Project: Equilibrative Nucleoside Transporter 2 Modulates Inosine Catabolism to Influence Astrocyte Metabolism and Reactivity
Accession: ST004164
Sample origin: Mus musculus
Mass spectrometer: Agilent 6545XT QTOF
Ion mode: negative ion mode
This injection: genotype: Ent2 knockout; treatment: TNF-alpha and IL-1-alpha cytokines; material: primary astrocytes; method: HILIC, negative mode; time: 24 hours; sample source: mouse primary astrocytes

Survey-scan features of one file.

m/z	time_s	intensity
98.9	8	2.2e4
100.9	8	5.2e3
83.0	8	9.6e2
695.3	48	6.3e2
165.0	49	8.5e2
389.3	49	4.3e4
59.0	49	2.5e4
220.9	49	4.7e3
222.9	49	3.3e3
417.3	49	1.8e3
374.2	49	1.5e3
293.2	49	1.1e3
91.0	49	5.8e2
223.0	49	4.1e2
339.2	50	1.7e3
325.2	50	3.0e3
265.1	50	2.2e3
311.2	51	2.5e3
473.2	51	6.0e2
297.2	51	4.8e2
215.9	53	3.9e3
102.0	53	5.2e2
217.9	53	2.7e3
198.9	53	1.7e3
451.9	53	1.0e3
449.9	53	8.3e2
453.9	53	4.3e2
283.3	54	2.2e3
255.2	54	9.5e3
324.8	54	6.0e2
322.8	55	1.2e3
320.8	55	1.1e3
336.8	55	6.3e2
338.8	55	4.9e2
157.0	57	7.2e2
201.0	58	1.2e3
217.0	58	8.6e2
119.0	58	6.0e2
173.0	59	5.2e2
69.0	62	4.4e2
215.9	71	2.0e3
198.9	71	9.1e2
217.9	72	1.4e3
240.9	72	4.2e2
220.9	72	1.5e4
222.9	72	8.4e3
200.9	72	5.3e2
236.9	73	3.0e3
103.0	73	2.8e3
98.9	73	2.5e6
83.0	73	1.5e5
238.9	73	2.0e3
224.9	73	1.2e3
59.0	73	7.5e2
85.0	74	3.7e4
201.0	74	7.7e2
69.0	74	2.6e3
199.9	74	4.9e2
69.0	74	4.9e2
114.0	75	7.2e3
67.0	75	6.6e3
209.9	75	7.4e2
283.3	75	6.9e2
57.0	75	4.8e2
62.0	75	2.1e4
255.2	75	2.4e3
64.0	75	6.9e2
183.9	76	2.8e3
77.0	76	2.4e3
249.0	76	2.0e3
147.0	76	1.7e3
239.0	76	1.2e3
185.9	76	9.0e2
229.0	76	3.0e3
344.0	76	2.0e3
227.1	76	4.2e2
199.2	77	1.7e3
146.0	77	7.4e2
75.0	77	1.0e4
500.3	77	4.0e3
316.9	78	2.1e3
318.9	78	1.4e3
134.0	78	1.3e3
239.0	86	8.7e3
229.0	87	9.6e2
78.9	87	9.4e2
344.0	89	1.3e3
80.9	89	1.1e3
124.0	90	3.5e3
77.0	90	5.1e2
261.0	90	4.3e2
239.0	91	2.3e4
208.0	91	7.5e2
148.0	91	5.9e2
80.0	91	8.5e2
130.0	92	1.7e3
141.0	100	1.3e3
134.0	102	3.7e3
165.0	107	4.8e2
135.0	108	2.2e3
121.0	108	1.7e3
112.1	109	5.6e2
198.0	111	4.3e3
135.0	111	3.2e3
92.9	111	2.6e3
94.9	111	1.4e3
166.0	111	1.2e3
189.0	111	1.2e3
131.0	111	9.7e2
171.0	111	9.2e2
237.0	111	8.0e2
128.1	111	6.8e2
88.0	111	6.3e2
146.0	111	6.0e2
92.0	111	4.0e2
258.9	112	3.9e3
200.0	112	1.9e3
181.0	112	6.7e2
257.9	112	6.5e2
199.0	112	1.6e3
199.0	112	4.5e2
234.0	113	4.2e2
97.0	113	1.6e3
199.0	124	8.4e2
217.1	124	4.1e2
258.9	125	3.6e3
146.0	125	1.0e3
257.9	125	7.8e2
203.0	125	7.2e2
97.0	125	6.4e2
128.9	125	5.6e2
92.9	126	2.1e3
94.9	126	1.1e3
130.9	126	6.2e2
83.0	126	1.2e4
232.9	126	6.3e2
134.9	126	3.8e2
98.9	127	1.9e5
85.0	127	3.7e3
118.0	127	6.2e2
175.1	128	5.1e2
219.0	129	6.2e2
223.0	129	4.2e2
157.0	130	1.7e3
100.0	130	7.8e2
67.0	130	5.9e2
267.1	130	5.3e2
257.9	131	4.0e2
164.1	133	5.3e2
187.0	134	6.6e2
115.0	134	4.1e2
89.0	134	1.7e3
355.1	140	9.5e2
216.1	140	2.4e3
159.1	140	1.8e3
260.1	141	5.2e3
88.0	141	4.1e2
218.1	142	1.9e3
329.1	142	5.0e2
130.1	144	1.8e3
141.0	144	5.4e2
65.0	144	5.0e2
173.0	145	5.2e2
72.0	146	1.0e3
199.0	148	6.1e2
451.0	148	4.3e2
214.0	149	5.7e4
197.0	149	1.6e3
117.0	149	9.7e2
153.0	149	4.7e2
89.0	149	4.1e2
134.1	149	7.8e2
140.0	150	4.4e2
151.0	151	4.0e3
328.0	151	2.8e3
148.0	151	1.2e3
219.0	151	1.2e3
334.1	151	7.8e2
108.0	151	4.8e2
212.0	152	2.3e3
93.0	152	5.3e2
126.0	152	4.6e2
82.0	153	6.6e2
128.0	153	1.5e4
237.1	153	5.2e3
84.0	153	5.8e2
217.0	153	4.8e2
146.0	154	9.0e2
74.0	154	5.8e2
98.0	155	4.0e2
199.0	157	4.9e2
154.9	157	4.4e2
165.0	158	1.2e3
121.0	160	4.0e3
77.0	160	1.7e3
287.0	161	3.8e2
124.0	162	4.5e4
249.0	162	1.7e3
146.0	167	1.2e3
190.0	168	4.8e2
